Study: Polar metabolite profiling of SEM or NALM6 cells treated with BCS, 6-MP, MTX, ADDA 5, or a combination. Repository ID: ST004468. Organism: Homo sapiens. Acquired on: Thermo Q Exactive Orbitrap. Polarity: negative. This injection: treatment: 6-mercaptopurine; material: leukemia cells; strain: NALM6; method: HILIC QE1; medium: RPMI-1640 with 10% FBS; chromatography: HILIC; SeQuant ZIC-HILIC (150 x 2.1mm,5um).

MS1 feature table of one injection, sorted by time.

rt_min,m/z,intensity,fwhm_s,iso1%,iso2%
8.49,168.028,7.2e5,5,-,-
8.49,344.061,7.2e5,4,-,-
8.49,535.127,6.9e5,10,-,-
8.49,365.037,6.7e5,5,-,-
8.49,550.119,6.4e5,8,-,-
8.49,123.009,6.1e5,5,-,-
8.49,137.036,6.1e5,5,-,-
8.49,353.010,5.9e5,4,-,-
8.49,410.961,5.9e5,5,-,-
8.49,217.036,5.3e5,5,-,-
8.49,390.082,5.3e5,4,-,-
8.56,245.972,4.2e6,3,6,-
8.56,330.047,1.6e6,3,12,-
8.56,332.063,1.5e6,4,14,-
8.56,410.961,6.1e5,4,-,-
8.56,277.962,5.3e5,4,-,-
8.57,261.967,7.6e5,3,-,-
8.63,102.056,7.6e6,6,-,-
8.63,127.004,7.4e6,6,-,-
8.63,277.057,6.2e6,3,9,-
8.63,182.010,6.0e6,6,-,-
8.63,142.999,6.0e6,6,3,-
8.63,87.009,5.3e6,6,-,-
8.63,309.019,5.3e6,4,16,5
8.63,154.999,5.2e6,6,-,-
8.63,111.009,4.9e6,6,-,-
8.63,105.019,4.6e6,6,-,-
8.63,165.041,4.6e6,6,-,-
8.63,101.025,4.6e6,6,-,-
8.63,169.992,4.3e6,6,-,-
8.63,213.982,4.3e6,6,-,-
8.63,106.996,4.3e6,6,-,-
8.63,173.010,4.2e6,6,-,-
8.63,375.038,3.5e6,4,10,-
8.63,154.015,3.4e6,6,-,-
8.63,123.999,3.0e6,6,-,-
8.63,396.999,2.9e6,3,14,-
8.63,99.009,2.9e6,6,-,-
8.63,96.970,2.8e6,6,-,-
8.63,261.073,2.8e6,4,10,-
